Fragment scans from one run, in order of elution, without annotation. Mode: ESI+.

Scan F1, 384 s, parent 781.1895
(80.949,4) | (148.983,4)
(184.073,15) | (223.066,4)
(224.064,8) | (265.021,4)
(283.034,4) | (283.057,5)
(297.078,6) | (299.073,4)
(300.049,4) | (343.015,6)
(357.068,4) | (360.243,4)
(371.102,10) | (372.109,5)
(373.105,10) | (404.757,4)
(440.876,5) | (443.784,4)
(445.747,7) | (447.117,7)
(448.130,4) | (453.382,4)
(505.106,5) | (607.387,5)
(718.574,5) | (781.186,100)

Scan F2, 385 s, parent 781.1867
(90.096,2) | (184.073,4)
(224.063,4) | (281.056,3)
(285.003,2) | (297.090,4)
(299.061,5) | (301.061,2)
(344.029,2) | (355.076,3)
(356.073,2) | (357.068,4)
(358.071,3) | (371.103,6)
(372.109,7) | (373.102,8)
(374.093,3) | (430.081,2)
(431.089,3) | (445.117,2)
(446.124,2) | (447.116,2)
(447.149,2) | (449.112,3)
(505.130,3) | (663.444,3)
(723.523,2) | (781.188,100)

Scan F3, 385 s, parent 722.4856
(177.056,2) | (237.103,2)
(254.836,2) | (291.201,2)
(296.860,2) | (342.789,3)
(383.139,2) | (403.868,2)
(415.042,2) | (439.208,2)
(450.101,2) | (469.326,2)
(495.262,8) | (551.330,8)
(552.335,6) | (607.381,9)
(608.399,5) | (610.414,2)
(663.457,30) | (664.463,12)
(665.452,2) | (684.127,2)
(685.313,2) | (685.436,100)
(686.436,28) | (687.450,2)
(691.013,2) | (692.087,2)

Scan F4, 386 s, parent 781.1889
(149.050,3) | (184.075,4)
(223.063,3) | (224.062,4)
(267.006,2) | (281.053,3)
(283.051,2) | (301.058,7)
(341.024,3) | (355.080,6)
(356.073,4) | (357.064,6)
(360.029,3) | (366.964,2)
(371.099,6) | (372.107,5)
(373.017,2) | (373.099,4)
(374.098,2) | (415.034,2)
(430.110,2) | (444.051,2)
(445.121,4) | (446.120,2)
(562.055,2) | (629.833,2)
(779.328,3) | (781.187,100)

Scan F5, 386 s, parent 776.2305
(160.951,9) | (223.066,24)
(224.066,9) | (239.104,9)
(266.848,9) | (268.992,9)
(274.274,8) | (281.051,15)
(297.086,13) | (300.061,9)
(339.027,10) | (341.012,12)
(354.293,11) | (355.066,43)
(356.071,22) | (357.074,13)
(359.022,16) | (371.102,100)
(372.104,27) | (373.101,20)
(415.035,20) | (429.090,30)
(431.085,9) | (445.121,22)
(446.129,13) | (447.127,16)
(503.109,28) | (774.155,12)

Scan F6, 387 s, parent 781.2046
(99.045,37) | (124.088,57)
(184.077,98) | (223.070,34)
(224.060,38) | (227.120,46)
(298.085,43) | (312.869,35)
(332.840,39) | (355.070,72)
(357.938,35) | (371.103,100)
(372.097,34) | (373.097,43)
(390.867,39) | (432.092,37)
(433.097,49) | (445.117,49)
(446.131,87) | (504.115,44)
(504.691,37) | (505.065,34)
(554.951,37) | (561.908,45)
(615.811,43) | (734.962,37)
(743.337,43) | (766.087,41)

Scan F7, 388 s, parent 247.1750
(80.948,15) | (107.968,6)
(124.060,3) | (124.088,100)
(125.092,25) | (126.087,5)
(149.084,9) | (163.966,10)
(182.961,5) | (189.115,9)
(206.137,7) | (222.872,6)

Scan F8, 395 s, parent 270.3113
(96.923,3) | (206.887,4)
(208.012,5) | (215.188,4)
(248.044,7) | (270.315,100)

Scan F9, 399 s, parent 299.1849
(80.950,8) | (162.906,8)
(184.892,15) | (188.903,6)
(195.137,7) | (215.895,13)
(233.897,9) | (242.120,8)
(243.216,12) | (254.185,16)
(256.260,11) | (260.135,6)
(282.274,7) | (299.185,100)

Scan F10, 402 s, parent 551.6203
(80.949,100) | (82.951,38)
(90.979,32) | (156.995,44)
(184.884,29) | (222.891,27)
(270.788,34) | (273.113,34)
(282.276,27) | (294.866,32)
(299.353,32) | (312.311,35)
(340.786,28) | (367.297,36)
(381.302,62) | (399.933,32)
(427.792,28) | (438.188,34)
(470.106,37) | (479.034,30)
(489.007,34) | (499.801,24)
(503.965,28) | (512.240,30)
(517.094,26) | (548.400,23)
(548.611,31) | (549.452,34)

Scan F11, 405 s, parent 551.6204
(80.946,77) | (107.966,63)
(140.071,58) | (155.982,73)
(216.936,56) | (219.209,48)
(245.029,56) | (254.834,63)
(256.821,48) | (257.955,65)
(268.264,62) | (269.257,75)
(280.931,63) | (281.091,46)
(282.276,42) | (285.820,46)
(296.296,60) | (298.352,54)
(350.303,100) | (383.793,75)
(390.754,52) | (398.834,48)
(402.899,73) | (421.227,58)
(421.760,46) | (470.929,58)
(512.974,54) | (548.602,96)

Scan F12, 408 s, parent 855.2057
(207.037,6) | (227.034,8)
(233.081,7) | (281.055,13)
(283.050,7) | (300.063,11)
(300.807,8) | (301.062,7)
(355.065,26) | (356.068,10)
(357.057,9) | (358.057,8)
(371.104,21) | (372.102,19)
(373.096,9) | (413.180,6)
(423.325,6) | (432.088,9)
(447.117,10) | (451.063,6)
(477.923,7) | (480.997,7)
(516.992,6) | (521.159,10)
(555.083,6) | (564.159,9)
(810.952,6) | (855.207,100)

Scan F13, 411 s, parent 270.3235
(139.958,41) | (139.999,59)
(157.976,40) | (186.219,100)
(231.125,71) | (247.054,29)
(254.255,35) | (268.246,48)

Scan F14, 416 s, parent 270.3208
(80.950,100) | (95.060,56)
(96.924,64) | (97.103,71)
(140.972,64) | (142.896,53)
(153.030,60) | (159.191,47)
(196.980,44) | (254.247,58)

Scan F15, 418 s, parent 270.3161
(90.977,9) | (163.107,9)
(186.221,9) | (186.989,5)
(196.197,5) | (232.871,8)
(258.278,5) | (270.318,100)

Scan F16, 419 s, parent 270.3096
(82.945,53) | (124.084,94)
(133.970,100) | (157.969,86)
(254.242,89)

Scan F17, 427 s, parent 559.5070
(90.975,67) | (135.001,42)
(202.848,30) | (206.891,100)
(222.847,37) | (226.936,60)
(236.867,46) | (241.967,68)
(244.016,63) | (284.818,63)
(288.843,47) | (288.945,39)
(322.816,51) | (323.862,40)
(325.967,28) | (326.745,51)
(342.013,91) | (344.814,49)
(352.914,82) | (357.143,37)
(366.991,67) | (390.960,32)
(443.030,75) | (460.311,28)
(479.968,40) | (556.427,47)
(557.448,42)

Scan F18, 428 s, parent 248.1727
(80.951,8) | (124.088,100)
(140.906,2) | (165.113,13)
(189.120,5) | (190.015,2)
(206.143,8) | (207.138,3)
(230.131,4) | (234.870,4)
(236.903,3)

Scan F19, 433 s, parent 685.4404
(119.088,8) | (142.982,7)
(216.920,5) | (226.949,10)
(239.863,5) | (254.981,8)
(283.837,6) | (295.862,6)
(360.044,7) | (361.021,5)
(369.360,7) | (381.299,8)
(457.276,7) | (466.844,6)
(491.380,6) | (518.000,9)
(569.388,6) | (570.396,6)
(595.659,6) | (618.138,6)
(620.341,5) | (620.871,6)
(627.016,5) | (651.207,6)
(664.982,6) | (666.996,6)
(683.315,11) | (685.439,100)

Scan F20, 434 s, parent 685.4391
(196.113,8) | (239.095,10)
(272.134,6) | (282.887,6)
(285.007,5) | (301.010,5)
(322.966,5) | (341.032,5)
(344.177,5) | (358.020,10)
(378.984,5) | (398.721,5)
(415.857,5) | (428.045,5)
(457.246,5) | (490.293,5)
(553.963,5) | (568.781,6)
(569.412,6) | (570.400,7)
(595.105,5) | (617.880,5)
(624.003,5) | (654.748,9)
(666.913,6) | (681.561,8)
(683.546,5) | (685.435,100)

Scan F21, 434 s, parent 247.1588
(80.948,22) | (124.088,100)
(125.093,9) | (129.942,5)
(148.092,6) | (158.994,6)
(164.962,5) | (165.115,4)
(169.980,5) | (189.105,5)
(206.137,8) | (207.132,6)

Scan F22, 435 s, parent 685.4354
(158.962,13) | (210.882,5)
(239.099,5) | (250.800,5)
(306.894,6) | (307.925,6)
(353.270,5) | (360.032,5)
(371.183,6) | (377.901,6)
(385.158,7) | (411.883,5)
(420.878,6) | (433.229,5)
(448.853,7) | (452.833,5)
(459.822,6) | (460.756,6)
(460.936,5) | (500.994,6)
(515.268,8) | (539.780,6)
(667.283,6) | (682.547,5)
(683.043,6) | (683.310,6)
(683.446,7) | (685.434,100)

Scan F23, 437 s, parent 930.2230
(158.970,13) | (212.113,15)
(283.052,13) | (286.980,17)
(328.858,16) | (355.076,19)
(356.071,30) | (371.103,15)
(373.099,32) | (375.061,17)
(390.119,14) | (392.950,14)
(445.136,19) | (449.099,20)
(470.873,14) | (543.723,15)
(571.887,16) | (572.888,16)
(617.867,15) | (623.958,16)
(624.625,14) | (647.948,14)
(664.986,14) | (683.068,15)
(748.052,14) | (761.302,14)
(762.952,17) | (930.229,100)

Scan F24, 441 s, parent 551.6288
(80.950,6) | (82.949,14)
(165.012,6) | (226.948,8)
(238.837,11) | (258.958,7)
(264.929,9) | (286.905,7)
(296.330,7) | (296.868,11)
(298.344,14) | (298.972,7)
(299.355,8) | (307.895,8)
(308.096,7) | (323.951,8)
(347.246,8) | (367.213,8)
(426.339,7) | (432.945,8)
(464.965,8) | (469.337,8)
(475.750,8) | (505.437,8)
(512.984,8) | (517.705,7)
(548.839,7) | (551.637,100)

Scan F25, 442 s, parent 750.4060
(82.945,8) | (147.086,8)
(184.891,10) | (190.926,8)
(195.957,9) | (216.929,12)
(225.152,8) | (255.113,9)
(274.875,8) | (285.840,10)
(315.058,8) | (352.878,8)
(392.025,10) | (497.263,9)
(505.199,8) | (527.760,8)
(538.847,8) | (544.812,8)
(588.068,8) | (663.968,8)
(693.354,11) | (695.354,14)
(709.381,100) | (710.376,48)
(711.382,70) | (712.397,15)
(713.380,14) | (748.078,9)

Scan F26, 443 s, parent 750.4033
(90.975,9) | (175.036,9)
(218.923,13) | (242.866,7)
(283.839,9) | (286.844,7)
(288.173,7) | (313.817,9)
(319.909,8) | (325.820,7)
(331.146,14) | (343.219,9)
(360.851,10) | (366.957,7)
(388.208,16) | (433.125,9)
(438.886,9) | (510.774,8)
(512.750,7) | (608.511,7)
(631.417,8) | (693.342,11)
(694.294,11) | (709.378,100)
(710.388,43) | (711.386,30)
(712.378,35) | (715.377,7)

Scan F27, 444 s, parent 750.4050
(127.123,10) | (226.947,9)
(248.877,8) | (276.084,10)
(288.156,11) | (338.866,9)
(342.868,10) | (357.893,8)
(362.923,10) | (362.955,9)
(371.168,9) | (376.164,10)
(380.782,11) | (385.198,8)
(389.851,9) | (427.756,9)
(544.765,10) | (575.369,9)
(615.264,8) | (626.476,9)
(626.696,11) | (693.350,24)
(695.334,12) | (709.380,70)
(710.386,100) | (711.378,72)
(712.384,57) | (713.398,12)

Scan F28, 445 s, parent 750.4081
(159.117,8) | (197.024,7)
(242.850,7) | (291.899,10)
(297.940,8) | (301.024,15)
(312.045,7) | (367.180,7)
(380.758,9) | (387.225,7)
(400.827,9) | (434.130,7)
(471.161,16) | (500.929,7)
(503.220,7) | (546.078,7)
(548.822,13) | (588.829,7)
(638.909,7) | (640.275,7)
(692.644,7) | (693.332,23)
(709.304,16) | (709.382,100)
(710.392,47) | (711.381,63)
(712.390,27) | (748.572,9)

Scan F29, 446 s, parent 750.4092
(145.870,7) | (147.113,7)
(174.937,7) | (175.113,7)
(175.957,9) | (200.954,6)
(208.893,6) | (216.925,9)
(218.900,7) | (251.953,6)
(288.852,8) | (318.777,6)
(331.150,8) | (342.863,6)
(352.898,8) | (569.892,7)
(582.736,6) | (615.920,8)
(616.804,7) | (641.940,9)
(693.339,12) | (694.352,8)
(709.381,72) | (710.381,100)
(711.383,70) | (712.372,16)
(713.394,7) | (746.389,9)

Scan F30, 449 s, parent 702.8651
(158.896,5) | (158.963,44)
(161.001,8) | (175.009,10)
(180.901,11) | (200.958,16)
(202.960,10) | (226.954,100)
(243.945,7) | (251.002,7)
(283.993,11) | (294.943,16)
(323.871,6) | (336.804,7)
(357.781,6) | (362.926,10)
(364.950,15) | (430.917,41)
(435.833,7) | (497.777,8)
(498.898,7) | (505.076,10)
(570.705,6) | (573.835,6)
(658.500,7) | (660.498,7)
(700.428,6) | (701.296,8)

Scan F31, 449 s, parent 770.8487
(90.979,11) | (158.969,18)
(164.203,9) | (166.919,8)
(200.960,11) | (226.951,100)
(298.231,11) | (299.024,6)
(362.926,5) | (363.927,8)
(371.826,22) | (430.914,33)
(488.869,5) | (498.895,40)
(499.895,8) | (563.841,5)
(564.841,6) | (566.787,7)
(566.890,23) | (580.838,8)
(634.884,13) | (688.675,6)
(701.397,5) | (702.868,21)
(703.923,6) | (705.488,5)
(709.345,5) | (768.175,10)

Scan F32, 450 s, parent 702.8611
(158.965,43) | (159.972,8)
(195.784,8) | (221.118,6)
(223.908,6) | (226.950,72)
(227.950,15) | (242.930,7)
(242.980,9) | (286.027,8)
(291.893,6) | (320.849,9)
(362.883,7) | (362.934,28)
(363.935,7) | (426.287,7)
(430.915,100) | (431.864,7)
(431.904,9) | (431.961,9)
(497.781,5) | (498.917,20)
(566.892,8) | (567.926,7)
(590.727,9) | (601.776,7)
(635.926,9) | (685.290,6)

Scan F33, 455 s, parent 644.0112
(156.076,10) | (168.937,6)
(188.917,5) | (206.932,8)
(212.816,6) | (214.916,7)
(280.961,6) | (320.824,10)
(332.888,7) | (347.809,6)
(433.706,8) | (476.326,14)
(478.760,5) | (497.653,8)
(570.693,8) | (577.003,6)
(644.011,100)

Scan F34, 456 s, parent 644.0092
(166.824,6) | (204.890,9)
(206.925,5) | (230.893,10)
(429.938,7) | (440.269,8)
(466.762,5) | (499.732,8)
(508.186,7) | (517.706,6)
(562.562,9) | (565.160,7)
(578.192,6) | (581.944,8)
(586.365,11) | (587.228,6)
(598.605,6) | (625.606,11)
(628.629,4) | (644.002,100)

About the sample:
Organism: Homo sapiens
MS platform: maXis
Study: DrugMetabolism
Tags: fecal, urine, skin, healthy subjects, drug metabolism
